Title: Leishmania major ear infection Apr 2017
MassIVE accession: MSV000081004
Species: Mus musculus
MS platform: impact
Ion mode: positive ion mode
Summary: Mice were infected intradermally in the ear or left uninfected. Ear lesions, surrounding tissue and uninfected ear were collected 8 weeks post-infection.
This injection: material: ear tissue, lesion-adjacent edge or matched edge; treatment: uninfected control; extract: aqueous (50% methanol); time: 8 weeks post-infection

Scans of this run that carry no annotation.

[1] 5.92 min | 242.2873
79.0100	8
85.1081	15
95.0108	6
96.0147	7
107.0845	6
111.0435	8
112.0376	6
113.0200	44
129.0529	71
130.0523	13
140.0526	6
145.0269	4
147.0458	7
158.0931	14
174.0168	6
189.1024	7
197.1185	9
242.2845	100

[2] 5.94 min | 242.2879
96.0128	7
108.0692	7
111.0433	5
112.0489	5
113.0236	29
115.0393	7
127.0388	5
129.0316	8
129.0526	46
131.0337	7
131.0913	5
133.0300	6
145.0533	6
160.0896	4
196.9189	4
196.9812	7
199.0710	5
207.1388	4
228.0781	4
242.2892	100

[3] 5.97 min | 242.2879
85.1084	8
93.0496	6
102.0981	6
111.0448	8
113.0277	20
127.0385	10
129.0536	41
130.0591	6
131.0159	7
131.0334	8
133.9825	8
138.0977	6
145.0525	8
146.0722	9
147.0428	17
157.0611	8
163.0720	7
186.0546	6
198.0871	6
207.1445	11
223.1703	16
242.2898	100

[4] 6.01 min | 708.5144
95.0899	12
147.1225	7
148.1273	6
184.0777	19
251.0516	32
307.1135	14
327.0779	66
328.0869	13
383.1420	69
384.1513	29
439.2035	88
440.2046	19
495.2675	100
496.2664	27
551.3296	48
552.3354	15
553.3431	6
607.3920	61
608.3919	24
663.4426	47
664.4688	8
708.5122	24

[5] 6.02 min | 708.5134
86.1048	9
91.0603	12
147.1197	23
148.1245	6
184.0781	16
251.0518	37
307.1110	7
327.0803	97
328.0850	15
383.1436	100
384.1429	20
439.2042	98
440.2076	22
495.2660	91
496.2687	38
551.3272	62
552.3239	13
607.3936	46
608.3905	20
663.4542	38
664.4520	11
708.5178	16

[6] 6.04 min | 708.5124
91.0597	7
147.1216	25
184.0764	15
251.0487	40
307.1097	10
308.1151	6
327.0801	100
328.0822	30
383.1414	84
384.1461	17
439.2044	84
440.2061	21
495.2676	85
496.2688	29
497.2693	7
551.3287	39
552.3330	21
607.3923	43
608.3961	20
663.4524	22
664.4648	16
708.5175	9

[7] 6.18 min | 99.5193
88.0109	12
92.9533	11
94.5141	10
97.0154	100
97.5220	27

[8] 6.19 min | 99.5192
74.9448	20
88.0110	21
97.0157	100
98.0177	14

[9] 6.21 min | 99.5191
74.9441	10
88.0119	29
88.0313	8
89.0100	4
97.0160	100
98.0172	7

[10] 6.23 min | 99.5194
74.9473	15
79.0069	9
88.0118	55
88.0311	9
88.0822	5
89.0098	9
90.9537	9
92.9544	12
97.0169	100
97.1276	8
98.0126	19

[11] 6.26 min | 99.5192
74.9454	5
88.0124	37
89.0099	7
90.0112	4
92.9562	10
96.0159	5
97.0165	100
98.0155	24

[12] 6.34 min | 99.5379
74.9472	16
76.9391	5
78.9396	7
86.0280	6
87.0114	12
88.0102	14
88.0278	24
89.0099	7
90.9563	13
91.9707	7
92.9551	11
94.9545	7
96.0146	7
97.0171	100
97.0405	11
98.0160	18

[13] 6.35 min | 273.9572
84.9674	100
87.9584	9
88.9596	13
132.9124	10
136.9329	10
140.9215	16
143.0935	9
144.9482	9
158.9305	16
186.9251	18
194.9547	29
204.9582	11
205.9409	11
214.9185	13
232.9200	10
237.9140	11
239.9387	25
240.0840	12
240.9153	9
250.9426	18
260.8482	9
268.9476	9

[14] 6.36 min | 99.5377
74.9453	11
79.0066	8
86.0254	9
88.0121	7
88.0312	35
90.9568	12
92.9535	14
93.0114	16
96.0163	9
97.0173	100
98.0119	18

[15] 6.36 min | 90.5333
77.0222	32
79.0253	100
86.0236	40
87.0120	39
88.0151	75
88.0316	92

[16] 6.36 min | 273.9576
84.9683	100
112.9293	9
120.9849	25
139.0046	10
154.9465	15
158.9319	43
159.9589	11
159.9947	10
164.9410	13
168.9994	13
176.9427	20
193.9713	10
194.9525	27
204.9418	14
210.9237	10
212.9424	13
216.9770	24
219.7643	15
226.9067	10
232.9301	24
246.9947	10
250.9357	13

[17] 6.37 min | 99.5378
74.9453	25
88.0114	15
88.0316	11
90.9527	10
94.9507	5
96.0150	24
97.0164	100
97.0940	6
98.0147	15

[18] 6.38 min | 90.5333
77.0190	77
87.0111	100
88.0094	100

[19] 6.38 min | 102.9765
77.0242	24
79.0269	92
80.0407	8
82.9193	13
84.9652	16
86.0287	38
88.0159	15
88.0307	66
89.0298	10
89.9014	5
97.0140	11
97.0347	100

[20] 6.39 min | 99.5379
78.0048	12
79.0053	11
82.0715	7
87.0091	21
88.0108	26
88.0298	24
90.9589	7
96.0169	11
97.0162	100
98.0096	16

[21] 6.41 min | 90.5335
76.5237	100
77.0232	10
77.5200	14
79.0263	17
84.5088	8
85.5269	100
88.0304	21

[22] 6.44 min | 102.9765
75.0191	10
79.0268	14
84.9689	14
86.0270	11
88.0303	100
90.0251	4
97.0150	10
97.0359	70

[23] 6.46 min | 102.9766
74.9439	9
74.9808	11
79.0243	63
81.0017	10
84.9653	23
86.0262	18
88.0036	7
88.0304	82
92.0575	4
97.0158	22
97.0350	100

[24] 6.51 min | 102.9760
74.9847	5
77.0245	6
78.0203	10
79.0260	35
80.0088	10
80.0300	8
81.0233	8
84.9624	7
88.0090	7
88.0297	100
89.9015	5
94.9531	10
97.0345	71
102.9781	6

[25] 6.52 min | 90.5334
79.0249	100
85.0102	51
86.0216	57
87.0106	79
88.0261	60

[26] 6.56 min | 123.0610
78.9996	21
79.0636	27
80.0488	14
84.9700	28
88.0322	100
90.9597	19
96.0512	29
99.0038	23
99.9566	61
102.9545	31
109.9490	23
117.9637	18
123.0606	90

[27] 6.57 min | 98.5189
74.9441	8
79.0271	8
80.0059	11
87.0109	66
88.0126	10
88.0303	25
88.9586	5
89.9486	5
90.9555	15
96.0154	100
97.0159	44

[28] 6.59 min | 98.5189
79.0226	8
86.0077	14
87.0107	80
88.0294	15
89.9547	8
90.9547	22
91.9735	7
92.9537	9
96.0157	100
97.0156	31

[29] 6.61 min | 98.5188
82.0512	8
84.0116	7
86.0195	9
87.0120	68
88.0302	7
88.9622	16
90.9538	21
93.0157	18
96.0167	100
97.0164	23

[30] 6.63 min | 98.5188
74.9473	6
84.0097	8
87.0125	66
88.0111	27
88.0305	18
89.0328	7
90.9536	50
91.9619	5
92.9554	11
96.0166	100
97.0168	26

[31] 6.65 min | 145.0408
79.0018	11
84.9669	66
93.9648	6
94.9491	5
97.0006	10
97.0153	34
99.0071	11
100.1168	11
102.9754	12
104.0158	9
117.0030	12
117.0170	8
118.0659	5
118.9775	7
119.9795	5
121.9713	31
122.0261	100
124.0193	6
124.9768	9
138.9959	6
139.9671	5
143.0071	8

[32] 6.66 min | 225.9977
90.9552	28
108.9632	14
114.9701	14
116.9755	24
118.9467	17
118.9750	27
128.9543	18
131.9799	11
136.9555	15
138.9685	21
153.9598	13
156.9783	28
166.9655	24
170.9657	18
174.9887	100
175.9945	15
179.9606	15
181.9593	12
184.9763	70
186.9667	23
200.9511	14
225.9955	14

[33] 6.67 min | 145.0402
75.9504	5
79.0037	11
80.9811	7
80.9986	7
82.0712	5
84.9672	80
85.9915	6
90.9942	7
97.0139	13
99.0125	13
100.1153	5
102.9741	30
104.0141	9
116.9829	9
119.0019	5
121.9688	18
122.0257	100
122.9821	5
123.0263	5
123.9703	11
124.0210	21
142.9902	30

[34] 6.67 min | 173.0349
79.0031	22
81.0047	7
84.9673	26
85.9345	6
88.0219	10
90.9537	12
99.0110	16
104.0173	6
108.9694	7
108.9928	18
112.0747	10
122.0249	100
125.9454	10
125.9643	8
127.0058	14
130.9756	8
133.9355	9
140.0439	9
148.9821	6
151.9878	8
154.9506	7
168.0304	6

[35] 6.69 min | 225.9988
74.9631	10
84.9667	11
97.9765	12
102.9794	9
116.9792	10
117.9455	12
117.9844	10
119.9648	12
131.9774	12
135.9437	8
138.9689	28
139.0379	8
153.9623	10
154.9684	11
156.9774	25
158.9918	8
159.9730	8
161.9707	8
166.9651	7
174.9895	100
184.9729	50
193.9635	9

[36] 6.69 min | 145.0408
79.0049	8
80.9994	32
84.0489	6
84.9686	41
89.0002	9
90.9578	7
90.9945	6
97.0139	27
99.0099	31
102.9767	16
104.0126	12
116.9756	5
117.0207	17
118.9934	12
120.9856	16
121.9738	21
122.0236	100
124.0215	24
131.9644	8
140.0318	5
142.9872	8

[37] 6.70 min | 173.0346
81.0014	19
84.9668	23
89.9150	17
89.9508	20
97.0149	70
99.0098	27
102.9533	13
104.0171	18
105.0340	13
106.9981	13
117.0162	13
121.0326	11
121.9947	11
122.0237	100
125.9891	12
127.0035	52
132.0102	20
142.9892	11
146.9939	11
147.0690	14
150.0036	21
159.9753	16

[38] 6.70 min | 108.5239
75.0057	10
78.0067	11
86.0127	13
87.0110	100
90.9561	17
95.0191	27
95.9935	8
96.0161	77
97.0186	27
98.0180	6
99.9538	5
105.0224	21

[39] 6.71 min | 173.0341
79.0052	20
80.9990	19
88.0243	10
97.0134	22
99.0099	41
102.1294	10
102.9751	15
103.9325	9
104.0131	12
107.9567	10
111.9750	10
112.9613	13
122.0248	100
125.9661	11
127.0047	40
128.1139	11
130.9738	13
131.9747	15
132.0077	24
145.0125	15
150.0203	31
156.9783	12

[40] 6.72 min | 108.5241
75.0091	9
79.0077	6
85.0161	6
86.0149	14
87.0107	100
87.1137	7
90.9544	7
95.0201	14
96.0165	92
98.0171	7
99.9533	12
105.0169	6
106.0224	11

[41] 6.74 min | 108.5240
75.0055	4
78.0059	8
84.0114	12
86.0130	15
87.0122	100
93.0136	6
95.0184	19
96.0159	80
104.0017	8
104.0236	8
105.0202	7

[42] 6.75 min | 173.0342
79.0024	37
84.9682	44
85.9509	11
88.0210	18
90.9530	15
97.0120	42
99.0115	41
102.9543	14
104.0156	19
106.9970	10
108.9931	21
115.9672	17
122.0261	100
125.9680	20
126.0753	13
130.0143	10
131.0175	13
142.9893	12
145.0141	23
148.9897	20
149.0111	14
150.0200	26

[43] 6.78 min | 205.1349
79.0070	15
84.9664	100
102.9779	13
104.9584	13
112.0822	9
122.0257	8
135.1228	8
138.9711	27
144.0657	9
153.9978	17
154.0630	10
161.9755	11
162.9897	19
165.9914	11
173.0048	8
174.9895	85
178.1234	13
180.9506	16
184.9700	41
185.9305	9
187.0870	13
191.9488	13

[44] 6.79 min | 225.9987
90.9536	17
97.9737	13
104.9577	13
113.9698	14
115.9846	8
116.9784	16
117.9848	13
118.9496	30
135.9522	9
136.9585	18
140.9806	19
146.9661	11
156.9810	42
163.9465	8
174.9897	100
176.9932	18
184.9742	65
186.9401	11
187.9567	10
192.9171	8
192.9982	9
203.9455	9

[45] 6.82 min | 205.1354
75.9315	8
84.9676	100
98.9789	10
102.9759	37
114.9744	7
129.9525	9
133.9304	8
136.9564	7
138.9681	12
145.9191	9
146.9683	6
154.9408	6
157.9612	9
159.0061	7
165.1365	10
173.0163	8
174.9899	53
182.0709	15
184.9708	21
193.0005	9
193.9560	9
194.9158	7

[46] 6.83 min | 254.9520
97.0176	11
152.9359	12
152.9581	12
161.9245	13
168.9292	30
169.9370	48
174.9857	12
176.9974	9
178.9578	16
183.9191	24
184.9777	15
185.9319	19
186.9338	11
198.9337	10
201.9240	20
203.9419	68
204.9513	50
216.9476	17
234.9535	100
235.9541	12
252.9504	9
252.9629	13

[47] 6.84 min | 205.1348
84.9666	100
87.0004	10
90.9550	17
97.0133	10
102.9581	8
102.9764	25
106.9898	10
107.9536	11
108.9659	9
109.0845	13
118.0668	10
118.9482	22
122.9731	8
125.9938	8
134.9848	9
146.9612	11
151.0182	10
156.9843	24
170.9584	10
174.9893	68
177.0895	13
184.9760	21

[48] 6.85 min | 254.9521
97.9745	11
132.9065	9
143.9651	15
169.9367	75
171.9323	14
174.9900	30
179.9415	11
182.9485	11
183.9152	35
186.9410	16
193.9408	13
198.9325	15
201.9292	52
203.9413	95
204.9488	59
205.9391	15
213.9255	29
216.9486	12
219.9393	24
232.9330	10
234.9538	100
252.9585	50

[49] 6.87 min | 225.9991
90.9514	11
97.9755	8
116.9770	13
118.9481	15
118.9716	9
122.9688	6
124.9767	9
125.9681	7
136.9591	26
153.9595	7
156.9813	10
163.9448	9
174.9897	100
175.9885	9
176.9922	7
178.9774	9
181.1455	7
181.9502	7
184.9734	52
185.9771	9
200.9497	10
202.9832	7

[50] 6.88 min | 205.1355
74.9634	12
84.9668	100
97.0172	8
102.9760	12
110.9641	7
119.9503	6
120.9884	7
121.9724	8
134.9963	6
135.9833	9
138.9726	7
144.9879	9
154.9544	7
156.9783	8
158.9934	11
163.9383	10
173.9500	8
174.9878	55
184.9749	7
188.9765	8
190.9751	10
205.1355	10

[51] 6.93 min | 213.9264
74.9850	7
84.9668	100
87.9617	6
99.9483	8
102.9788	12
104.9761	6
111.0996	7
120.9883	15
125.9913	12
142.9617	8
143.0366	6
149.9663	6
158.9797	7
163.9727	8
169.9392	9
171.9695	9
174.9915	16
176.9570	11
186.9419	11
201.9388	9
203.9467	17
205.9430	6

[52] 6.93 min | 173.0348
79.0043	13
84.9664	72
88.9566	12
89.9490	27
91.9104	13
97.0139	32
99.0111	71
107.9549	25
108.9960	13
112.9598	28
121.0308	13
122.0251	100
124.9815	14
125.9670	23
127.0080	19
130.9723	28
132.0079	36
133.9530	13
145.0073	16
148.9819	40
150.0172	40
156.9609	15

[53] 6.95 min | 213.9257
84.9669	100
90.9580	6
102.9782	49
108.9666	10
118.0317	6
120.9883	10
125.0761	6
142.9938	7
150.0207	7
153.9598	6
158.9384	6
168.9320	11
174.9901	9
183.0240	6
186.9429	14
188.9464	8
189.9541	6
200.9480	6
203.9423	17
204.9518	6
206.9023	7
206.9487	11

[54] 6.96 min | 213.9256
84.9672	100
85.9668	4
102.9757	24
120.9873	10
168.9287	5
169.9378	8
186.9383	4
193.9035	4
201.9240	5
203.9459	4

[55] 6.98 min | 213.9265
84.9405	5
84.9668	100
102.9771	23
120.9876	9
132.9076	5
136.9582	5
139.0017	6
143.9902	5
156.9657	7
167.0152	5
168.9272	7
169.9350	5
171.9380	5
172.9716	5
185.9716	5
186.9414	5
188.9383	5
195.9467	6
201.9294	9
203.9451	10
204.9478	11
213.9281	5

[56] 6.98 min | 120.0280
78.9919	36
80.9477	5
85.0300	11
90.9571	5
91.0618	8
97.0018	100
98.0278	9
99.0067	14
103.0533	8
115.0111	39
120.0310	12
